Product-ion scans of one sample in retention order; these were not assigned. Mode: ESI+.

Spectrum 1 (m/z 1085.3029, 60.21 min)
mass = { 1068.7140,1026.1775,806.6963,789.5066,787.6327,747.6664,615.5896,503.2950,371.0185,355.0831 };
ab = { 100,38,33,49,44,38,37,92,41,80 };

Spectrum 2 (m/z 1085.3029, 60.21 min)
mass = { 1068.1394,1067.1339,1026.8212,1004.1746,713.9902,429.3216,371.1995,356.1152,355.1181,341.0276 };
ab = { 44,98,42,50,38,57,90,38,100,59 };

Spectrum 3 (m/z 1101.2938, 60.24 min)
mass = { 1082.7894,1040.9979,1038.0753,998.8461,995.9292,564.1602,489.3022,430.2160,355.1046,341.0702 };
ab = { 100,33,35,35,36,74,32,39,32,37 };

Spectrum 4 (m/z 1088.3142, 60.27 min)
mass = { 1053.2537,1039.3882,1038.7812,505.1342,431.1500,430.0666,429.0812,356.1201,355.0237,281.1063 };
ab = { 36,100,33,21,26,16,32,21,46,22 };

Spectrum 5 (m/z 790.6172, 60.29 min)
mass = { 747.5588,649.5421,185.9648,185.0044,184.0166 };
ab = { 14,11,7,23,100 };

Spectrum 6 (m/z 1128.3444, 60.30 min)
mass = { 1111.9633,1111.0714,1071.5538,1070.0248,1042.0591,1011.8707,788.8995,430.2489,429.0430,355.1518 };
ab = { 52,55,53,77,41,28,34,42,88,100 };

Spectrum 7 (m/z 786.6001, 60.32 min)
mass = { 768.7247,767.6913,727.5920,726.5981,725.6134,603.5402,602.5757,601.5631,185.0326,184.0185 };
ab = { 9,5,44,91,7,6,11,5,5,100 };

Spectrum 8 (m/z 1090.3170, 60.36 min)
mass = { 1055.3976,1041.3101,1040.1511,505.2045,503.3400,432.1206,431.1359,429.1397,357.1151,355.1087 };
ab = { 24,100,16,13,9,11,13,11,15,21 };

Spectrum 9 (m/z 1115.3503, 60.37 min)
mass = { 1053.4767,1039.3861,505.1422,503.2252,431.2635,430.2537,429.1561,357.1469,356.1551,355.1534 };
ab = { 35,76,29,58,29,32,46,52,66,100 };

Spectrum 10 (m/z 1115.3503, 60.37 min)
mass = { 1052.5609,1038.2062,504.3274,503.1644,445.1165,430.1988,429.2787,356.0617,355.0831,281.0287 };
ab = { 28,75,30,56,28,30,38,35,100,37 };

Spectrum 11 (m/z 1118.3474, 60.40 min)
mass = { 1055.4017,1041.4042,1040.4744,505.2451,504.0843,431.1604,357.1207,356.1148,355.1230,282.0539 };
ab = { 92,94,52,55,52,100,50,92,90,53 };

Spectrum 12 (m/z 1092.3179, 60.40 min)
mass = { 847.7093,798.1837,664.7031,607.5170,490.3411,469.8069,399.2691,366.2072,294.8237,229.9995 };
ab = { 100,77,78,74,90,67,72,72,68,70 };

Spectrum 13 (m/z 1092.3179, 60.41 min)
mass = { 1092.3090,1057.2048,1043.2047,507.2333,432.1323,430.9698,358.1107,357.0254,355.1953,281.0330 };
ab = { 100,3,11,2,2,2,1,2,2,1 };

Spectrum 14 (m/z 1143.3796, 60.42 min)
mass = { 1084.0698,1039.3849,1034.9619,964.3398,955.9753,935.8022,849.6932,827.4646,640.6620,504.4991 };
ab = { 70,60,72,67,77,64,69,70,100,99 };

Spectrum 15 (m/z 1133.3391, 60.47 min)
mass = { 1117.3307,1116.0669,962.6617,895.2361,872.3726,849.7809,784.7220,687.3489,415.1345,354.9929 };
ab = { 70,77,58,49,100,51,48,65,49,60 };

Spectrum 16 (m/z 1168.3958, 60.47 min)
mass = { 1122.7905,1110.1266,1108.6782,1069.7286,1068.8438,997.7003,873.3589,838.6071,773.1128,429.1403 };
ab = { 8,13,9,26,100,14,9,8,11,12 };

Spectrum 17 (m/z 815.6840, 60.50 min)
mass = { 797.7236,796.7273,184.9976,183.9940 };
ab = { 15,13,16,100 };

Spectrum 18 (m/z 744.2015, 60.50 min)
mass = { 415.0353,359.0274,355.0688,341.0169,299.0608,281.0502,225.0421,221.0836,184.0725,149.0443 };
ab = { 45,72,37,48,100,75,30,38,32,66 };

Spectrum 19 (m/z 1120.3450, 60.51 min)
mass = { 1057.4340,1043.2999,505.2559,432.2388,430.2255,359.1723,358.1523,356.1625,355.1733,282.1448 };
ab = { 100,97,50,55,47,44,85,84,56,66 };

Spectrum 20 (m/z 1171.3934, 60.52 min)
mass = { 1154.2051,1114.7943,1107.8057,1083.9677,1075.9747,1071.6633,880.2360,862.3044,772.1699,759.2476 };
ab = { 100,54,98,78,54,60,75,77,81,69 };

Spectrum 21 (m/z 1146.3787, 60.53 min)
mass = { 1128.0863,1111.2302,1097.3102,1087.0812,1011.3947,637.1305,563.0500,503.0345,429.1742,355.0901 };
ab = { 25,100,29,15,14,16,21,14,25,32 };

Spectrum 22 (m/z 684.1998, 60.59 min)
mass = { 359.0272,355.0686,341.0165,299.0605,285.0085,281.0500,239.0939,225.0419,221.0834,149.0442 };
ab = { 100,26,66,22,47,17,22,45,42,56 };

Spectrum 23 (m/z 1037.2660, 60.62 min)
mass = { 1019.9534,1018.9482,978.9878,977.4668,952.8198,845.7241,835.8384,756.6384,731.6823,426.3439 };
ab = { 100,96,41,33,44,33,55,43,48,44 };

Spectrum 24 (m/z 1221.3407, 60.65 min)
mass = { 1204.8451,1187.4364,1185.7191,1179.0824,1161.9504,1152.0042,759.6245,743.9106,697.7061,578.6060 };
ab = { 17,100,61,17,42,16,33,30,30,21 };

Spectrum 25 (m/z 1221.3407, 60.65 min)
mass = { 1221.3300,1205.3369,1203.5436,1133.2446,981.1429,928.6495,905.9689,860.3053,815.2246,518.7880 };
ab = { 100,14,21,17,16,17,23,15,37,14 };

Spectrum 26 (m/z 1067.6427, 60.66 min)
mass = { 1011.5762,955.5148,899.4528,843.3904,787.3268,99.9392 };
ab = { 17,98,100,88,19,6 };

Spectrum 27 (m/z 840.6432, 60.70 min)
mass = { 810.9072,793.6902,782.6428,781.6281,780.6559,779.7350,655.6187,525.5057,183.9882 };
ab = { 4,8,4,9,27,6,100,4,89 };

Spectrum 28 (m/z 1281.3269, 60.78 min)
mass = { 1247.3961,713.2347,712.2573,565.1351,564.3590,489.2660,429.1164,401.0341,355.1828,341.1207 };
ab = { 66,100,78,77,78,79,64,65,100,71 };

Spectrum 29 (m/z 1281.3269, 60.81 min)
mass = { 1246.2686,637.2285,564.1699,563.1329,489.1212,476.0069,429.0932,401.0420,355.0850,281.0932 };
ab = { 56,32,49,100,33,33,48,33,60,36 };

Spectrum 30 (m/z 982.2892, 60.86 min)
mass = { 836.7498,835.7598,503.1474,445.0990,429.0222,371.0604,355.0264,341.0667,281.0050,266.9953 };
ab = { 74,73,34,97,59,98,100,62,41,31 };

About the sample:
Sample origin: Mus musculus
Instrument: LTQ Orbitrap Velos Pro
Material: lung
Time: 2 days
Method: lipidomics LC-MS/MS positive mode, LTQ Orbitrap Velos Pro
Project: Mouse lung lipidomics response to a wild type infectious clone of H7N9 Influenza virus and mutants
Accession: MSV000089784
